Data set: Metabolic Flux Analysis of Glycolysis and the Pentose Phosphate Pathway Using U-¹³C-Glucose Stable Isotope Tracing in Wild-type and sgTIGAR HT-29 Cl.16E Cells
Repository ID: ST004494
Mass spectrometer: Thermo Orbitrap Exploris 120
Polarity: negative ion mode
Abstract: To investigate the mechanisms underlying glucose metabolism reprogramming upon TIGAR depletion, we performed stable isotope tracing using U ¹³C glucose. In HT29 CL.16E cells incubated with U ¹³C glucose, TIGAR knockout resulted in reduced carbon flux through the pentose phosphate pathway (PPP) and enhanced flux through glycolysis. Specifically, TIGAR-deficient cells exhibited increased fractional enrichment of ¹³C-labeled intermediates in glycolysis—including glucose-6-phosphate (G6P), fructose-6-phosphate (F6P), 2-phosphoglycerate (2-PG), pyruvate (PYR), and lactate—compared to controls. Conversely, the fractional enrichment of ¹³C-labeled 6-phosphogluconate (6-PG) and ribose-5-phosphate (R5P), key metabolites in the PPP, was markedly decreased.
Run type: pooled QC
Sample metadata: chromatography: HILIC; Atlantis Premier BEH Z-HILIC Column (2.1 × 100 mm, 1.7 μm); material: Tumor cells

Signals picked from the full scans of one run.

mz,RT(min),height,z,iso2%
89.024,3.65,6.8e6,-,-
135.895,3.65,2.8e6,1,31
182.930,3.65,2.2e6,1,47
74.025,3.67,2.3e6,-,-
367.105,3.67,1.4e7,1,3
89.024,3.67,7.8e6,-,-
366.109,3.67,3.7e6,1,49
112.986,3.68,6.7e6,-,-
156.991,3.68,4.0e6,-,-
179.056,3.68,3.5e6,1,-
141.017,3.69,4.4e6,-,-
71.014,3.69,4.3e6,-,-
113.024,3.69,3.6e6,-,-
101.024,3.69,2.1e6,1,-
85.029,3.69,2.0e6,-,-
156.991,3.69,1.1e7,-,-
89.024,3.69,1.0e7,-,-
89.024,3.70,1.1e7,1,-
71.014,3.71,4.2e6,1,-
113.024,3.71,4.0e6,1,-
101.024,3.71,2.5e6,-,-
85.029,3.71,2.4e6,1,-
89.024,3.71,1.1e7,1,1
141.017,3.72,5.4e6,-,-
156.991,3.73,4.7e7,1,-
128.035,3.73,3.4e6,-,-
132.946,3.74,2.5e6,-,-
112.986,3.74,2.0e6,-,-
113.024,3.74,2.1e6,-,-
158.989,3.76,5.9e6,-,-
157.994,3.77,3.5e6,-,-
141.017,3.79,6.7e6,-,-
434.948,3.80,3.0e6,-,-
238.994,3.80,2.1e6,-,-
89.024,3.81,2.1e6,-,-
157.994,3.82,3.9e6,-,-
156.991,3.82,8.7e7,1,7
352.945,3.82,4.4e7,1,21
450.922,3.82,2.9e7,1,28
254.968,3.82,1.8e7,1,15
646.876,3.82,1.6e7,1,44
548.899,3.82,1.5e7,1,35
744.853,3.82,8.7e6,1,52
842.830,3.82,5.0e6,1,59
940.807,3.82,2.2e6,1,59
336.971,3.84,3.7e6,-,-
152.996,3.85,4.3e6,1,-
141.017,3.86,9.0e6,-,-
141.017,3.89,9.5e6,1,-
112.986,3.91,2.0e6,-,-
118.051,3.91,2.5e6,1,-
89.024,3.91,2.4e6,-,-
141.017,3.98,5.6e6,-,-
141.017,4.02,5.1e6,-,-
130.051,4.04,4.2e6,-,-
135.030,4.05,2.7e6,-,-
130.051,4.06,5.5e6,1,1
141.017,4.08,4.7e6,-,-
135.030,4.08,7.9e6,-,-
124.007,4.09,2.7e6,-,-
124.007,4.10,1.8e7,-,-
286.978,4.11,4.0e6,1,9
135.030,4.13,2.6e7,1,1
75.009,4.13,4.0e6,-,-
88.040,4.13,9.6e7,1,-
249.022,4.13,2.1e6,1,7
124.007,4.14,2.2e8,1,5
88.040,4.14,8.6e7,1,-
436.113,4.14,1.1e7,-,-
79.957,4.14,6.2e6,-,-
125.011,4.14,5.0e6,-,-
89.024,4.14,2.1e6,-,-
271.004,4.14,6.7e7,1,10
265.048,4.14,2.7e7,1,-
277.059,4.14,1.4e7,-,-
208.985,4.14,1.2e7,-,-
282.027,4.14,3.9e6,-,-
203.029,4.14,2.2e6,-,-
88.040,4.15,8.7e7,1,-
141.017,4.15,6.3e7,-,-
170.043,4.15,3.1e7,1,-
199.070,4.15,2.2e7,-,-
235.037,4.15,1.5e7,-,-
130.062,4.15,9.2e6,-,-
241.092,4.15,8.8e6,-,-
229.081,4.15,8.1e6,-,-
445.079,4.15,6.4e6,1,-
527.082,4.15,5.3e6,-,-
399.043,4.15,3.5e6,-,-
283.114,4.15,2.5e6,-,-
416.053,4.15,2.2e7,1,-
498.056,4.15,2.0e7,1,-
334.050,4.15,1.9e7,-,-
118.051,4.15,1.7e7,-,-
206.010,4.15,1.3e7,-,-
212.065,4.15,9.3e6,-,-
252.047,4.15,8.5e6,-,-
200.054,4.15,7.0e6,-,-
370.017,4.15,6.0e6,-,-
288.014,4.15,3.4e6,-,-
580.059,4.16,2.0e7,1,-
662.062,4.16,1.7e7,1,-
744.065,4.16,1.4e7,1,-
452.020,4.16,7.1e6,-,-
622.081,4.16,6.6e6,-,-
704.084,4.16,6.4e6,-,-
458.074,4.16,6.3e6,-,-
616.026,4.16,6.2e6,-,-
826.068,4.16,5.8e6,1,-
534.023,4.16,5.3e6,1,-
540.078,4.16,5.3e6,-,-
698.029,4.16,4.8e6,-,-
780.032,4.16,4.1e6,1,-
376.071,4.16,3.9e6,-,-
786.087,4.16,3.7e6,-,-
908.071,4.16,3.3e6,-,-
79.449,4.16,8.3e6,-,-
280.979,4.16,2.7e6,-,-
142.020,4.17,1.7e7,-,-
362.982,4.17,3.7e6,-,-
116.972,4.17,3.2e6,-,-
608.991,4.17,2.7e6,-,-
526.988,4.17,2.6e6,-,-
690.994,4.17,2.5e6,1,-
528.066,4.18,2.1e7,1,-
202.079,4.18,1.6e7,1,-
774.075,4.18,1.5e7,1,-
203.087,4.18,8.4e6,-,-
74.025,4.18,6.1e6,-,-
201.071,4.18,4.7e6,-,-
141.013,4.18,2.7e6,-,-
444.985,4.18,2.4e6,-,-
505.100,4.18,2.1e6,-,-
387.040,4.18,2.0e6,-,-
118.051,4.19,5.6e7,1,-
610.069,4.19,2.3e7,1,7
446.063,4.19,2.1e7,1,4
70.338,4.19,1.2e7,-,-
961.549,4.19,3.0e6,-,-
200.054,4.19,4.9e7,1,-
259.091,4.19,2.8e7,1,-
692.072,4.19,1.9e7,1,7
364.060,4.19,1.7e7,1,-
282.057,4.19,9.7e6,1,-
856.078,4.19,7.9e6,1,-
938.082,4.19,4.1e6,1,-
1020.084,4.19,2.2e6,1,-
201.071,4.20,3.1e6,-,-
636.043,4.20,2.0e6,-,-
79.561,4.20,2.0e6,-,-
1043.050,4.21,8.3e6,1,-
799.047,4.21,6.2e6,-,-
920.046,4.21,4.3e6,-,-
141.017,4.21,4.2e8,1,1
715.038,4.21,2.2e8,1,6
879.044,4.21,5.1e7,1,-
961.047,4.21,3.2e7,1,-
79.449,4.21,1.1e7,-,-
1002.049,4.21,6.5e6,2,-
920.547,4.21,2.3e6,-,-
70.449,4.21,2.1e6,-,-
305.023,4.22,3.3e8,1,2
387.026,4.22,3.3e8,1,3
551.032,4.22,3.0e8,1,4
469.029,4.22,2.5e8,1,3
633.035,4.22,2.5e8,1,5
223.020,4.22,1.6e8,1,1
70.338,4.22,1.3e7,-,-
88.561,4.22,4.5e6,-,-
97.672,4.22,2.3e6,-,-
718.046,4.22,2.2e6,-,-
797.041,4.23,9.1e7,1,-
881.050,4.23,3.7e6,-,-
1003.051,4.23,3.2e6,-,-
79.561,4.23,2.0e6,-,-
963.053,4.23,2.7e6,-,-
973.028,4.24,2.3e6,-,-
932.027,4.25,2.7e6,-,-
387.013,4.25,2.0e6,-,-
141.017,4.25,4.1e8,-,-
200.054,4.25,8.9e6,-,-
141.017,4.28,4.0e8,1,-
891.025,4.28,2.0e6,-,-
79.449,4.30,8.0e6,-,-
143.021,4.30,3.5e6,-,-
903.006,4.31,5.4e6,-,-
141.017,4.31,3.7e8,-,-
1014.029,4.31,2.5e6,-,-
141.017,4.33,3.4e8,1,-
739.000,4.33,4.7e6,-,-
141.017,4.34,3.4e8,-,-
985.008,4.35,5.2e6,1,7
821.003,4.36,4.8e6,-,-
656.996,4.36,4.1e6,1,-
574.994,4.36,3.1e6,-,-
649.009,4.36,2.8e6,1,-
567.006,4.37,2.7e6,-,-
731.012,4.37,2.2e6,-,-
164.039,4.37,2.8e6,-,-
200.054,4.38,5.2e6,-,-
341.109,4.38,3.5e6,1,-
141.017,4.41,1.8e8,-,-
200.054,4.41,3.3e6,-,-
246.042,4.42,3.7e6,1,5
164.039,4.42,3.8e6,1,-
141.017,4.46,1.0e8,1,-
200.054,4.47,3.0e6,-,-
164.039,4.47,1.9e6,-,-
118.051,4.47,4.3e6,-,-
118.051,4.51,7.4e6,-,-
221.031,4.52,2.1e6,1,-
74.025,4.52,4.3e7,-,-
215.065,4.53,5.6e6,1,-
74.025,4.53,5.4e7,1,1
118.051,4.53,1.0e7,1,1
171.039,4.53,1.0e7,1,1
156.028,4.53,6.1e6,-,-
203.029,4.53,4.2e6,1,-
159.002,4.53,3.7e6,1,-
165.040,4.53,2.4e6,1,-
74.025,4.54,5.3e7,1,1
195.051,4.54,2.0e7,1,2
74.025,4.54,5.1e7,1,1
88.040,4.54,5.9e6,-,-
154.947,4.54,2.2e6,-,-
245.043,4.55,3.0e7,1,2
196.994,4.55,2.6e6,-,-
145.062,4.55,9.8e6,-,-
242.076,4.56,2.3e6,1,-
88.040,4.56,7.2e6,1,-
141.017,4.57,2.2e7,-,-
145.062,4.58,2.0e7,1,-
230.039,4.58,9.6e6,1,2
127.051,4.58,3.8e6,1,-
313.113,4.58,2.3e6,1,-
141.017,4.59,2.3e7,-,-
227.065,4.59,2.1e6,1,-
305.023,4.61,2.9e6,1,-
387.026,4.61,2.1e6,1,3
146.966,4.63,3.6e6,-,-
145.062,4.65,2.1e6,-,-
118.051,4.66,8.2e6,-,-
165.040,4.66,3.3e6,-,-
239.040,4.66,2.4e6,1,2
145.062,4.67,3.0e6,-,-
195.051,4.68,1.4e7,1,-
154.062,4.68,2.3e7,1,-
165.040,4.68,4.0e6,1,-
316.117,4.69,2.1e7,1,2
118.051,4.69,8.8e6,1,-
398.120,4.69,2.6e6,1,3
242.080,4.69,6.2e7,1,1
104.035,4.69,1.4e7,-,-
74.025,4.69,7.9e6,-,-
131.046,4.69,2.7e6,1,-
74.025,4.70,1.1e7,-,-
102.056,4.70,5.1e6,1,-
245.075,4.70,2.1e6,1,-
258.071,4.70,2.0e6,1,-
104.035,4.71,3.0e7,1,1
424.579,4.71,2.3e6,2,-
281.087,4.71,3.3e6,1,-
104.035,4.72,3.4e7,-,-
231.060,4.72,2.1e7,1,1
74.025,4.72,1.3e7,1,-
104.035,4.73,2.9e7,-,-
74.025,4.73,1.1e7,-,-
189.013,4.73,7.0e6,1,2
104.035,4.74,2.0e7,1,-
104.035,4.78,1.1e7,-,-
104.035,4.79,1.2e7,-,-
308.099,4.79,6.0e6,1,2
161.046,4.79,9.5e6,1,1
87.009,4.79,3.6e6,1,-
165.040,4.79,2.2e6,1,-
118.051,4.79,2.0e6,1,-
179.056,4.80,8.8e7,1,1
239.077,4.80,1.1e7,1,1
180.059,4.80,6.1e6,1,1
215.033,4.80,4.2e6,1,34
141.017,4.82,9.8e6,-,-
280.104,4.86,2.2e6,1,-
141.017,4.95,7.9e6,-,-
141.017,4.98,7.0e6,-,-
286.060,5.00,2.8e6,1,5
141.017,5.03,7.0e6,-,-
141.017,5.05,6.6e6,-,-
146.966,5.07,2.2e6,-,-
214.049,5.11,8.7e7,1,1
299.026,5.11,6.4e6,1,2
451.086,5.11,5.2e6,1,3
215.052,5.11,4.6e6,1,2
296.052,5.11,2.5e6,1,-
140.012,5.11,2.4e6,-,-
759.244,5.12,2.9e6,1,9
141.017,5.16,5.4e6,-,-
141.017,5.17,5.6e6,-,-
146.966,5.20,2.2e6,-,-
141.017,5.24,5.0e6,-,-
141.017,5.25,4.9e6,-,-
684.084,5.32,2.2e6,1,7
562.036,5.32,2.1e6,1,-
662.102,5.33,1.5e7,1,5
540.054,5.33,2.8e7,1,4
128.035,5.34,3.2e7,-,-
102.056,5.34,2.0e7,-,-
853.119,5.34,2.0e6,1,8
146.046,5.35,1.6e8,1,-
831.137,5.35,3.2e6,1,8
128.035,5.36,4.2e7,1,1
102.056,5.36,2.7e7,1,-
315.081,5.36,1.3e7,1,2
337.063,5.36,4.6e6,1,-
245.971,5.36,2.2e6,1,-
200.986,5.36,2.1e6,1,5
132.030,5.36,8.5e6,-,-
183.971,5.36,4.7e6,1,4
168.028,5.36,3.9e6,1,-
359.045,5.36,3.4e6,1,-
273.038,5.37,4.7e7,1,2
191.020,5.37,7.6e6,1,-
100.934,5.37,2.9e6,-,-
173.009,5.37,2.1e6,-,-
202.079,5.37,2.1e6,1,-
132.030,5.37,3.2e7,1,-
111.009,5.37,3.6e6,1,-
141.017,5.37,2.5e6,-,-
239.077,5.37,2.0e6,1,-
88.040,5.38,1.0e7,-,-
301.065,5.38,5.1e6,1,3
218.067,5.38,4.2e6,1,-
403.556,5.38,2.1e6,-,-
173.009,5.38,2.3e6,1,-
132.030,5.39,4.8e7,1,1
115.004,5.39,4.1e6,1,-
287.050,5.39,6.5e6,1,1
88.040,5.42,3.9e6,-,-
632.204,5.43,2.6e6,1,7
225.099,5.44,2.2e6,1,-
141.017,5.44,3.5e6,-,-
141.017,5.46,3.5e6,-,-
141.017,5.52,3.7e6,-,-
146.966,5.53,2.2e6,-,-
194.906,5.53,2.1e6,-,-
174.041,5.54,2.8e6,1,-
117.019,5.55,3.8e6,-,-
73.030,5.55,3.1e6,-,-
117.019,5.57,1.5e7,1,1
73.030,5.57,7.8e6,1,-
191.020,5.58,3.5e6,-,-
606.074,5.59,3.0e8,1,5
628.056,5.59,1.6e7,1,4
302.534,5.59,3.4e6,2,-
650.038,5.59,2.2e6,1,-
706.000,5.59,2.0e6,1,10
202.079,5.59,2.5e6,1,-
191.020,5.60,4.1e6,1,-
268.916,5.60,2.9e6,-,-
194.906,5.62,2.1e6,-,-
313.044,5.64,7.9e7,1,2
627.096,5.64,1.7e7,1,5
412.969,5.64,6.9e6,1,3
191.020,5.64,5.7e6,1,1
335.026,5.64,4.4e6,1,2
649.078,5.64,3.4e6,1,4
96.970,5.64,2.9e6,-,-
111.009,5.64,2.1e6,1,-
133.014,5.64,2.5e6,1,-
147.030,5.66,4.0e6,1,-
129.019,5.67,2.9e6,1,-
333.059,5.68,3.1e7,1,2
191.020,5.68,4.8e6,-,-
196.895,5.68,1.7e7,-,-
426.013,5.68,3.1e6,1,-
198.918,5.69,3.6e6,-,-
178.884,5.69,2.3e6,-,-
338.989,5.70,4.4e6,1,-
96.970,5.70,2.4e8,1,-
414.846,5.70,2.0e7,1,4
278.950,5.70,4.2e6,-,-
512.823,5.70,3.9e6,-,-
96.970,5.71,2.5e8,1,1
176.936,5.71,1.6e8,1,2
78.959,5.71,1.3e8,-,-
194.946,5.71,5.8e7,1,2
158.925,5.71,3.0e7,-,-
314.905,5.71,7.0e6,-,-
292.923,5.71,5.0e6,-,-
436.828,5.71,2.5e6,1,-
316.869,5.71,2.1e6,-,-
412.882,5.71,2.0e6,-,-
216.928,5.71,7.4e6,-,-
198.918,5.71,5.4e6,-,-
202.079,5.71,4.0e6,-,-
203.087,5.71,2.1e6,-,-
390.900,5.71,2.1e6,-,-
78.959,5.72,1.2e8,-,-
334.880,5.72,3.7e6,1,-
236.903,5.72,3.8e6,-,-
78.959,5.73,9.9e7,-,-
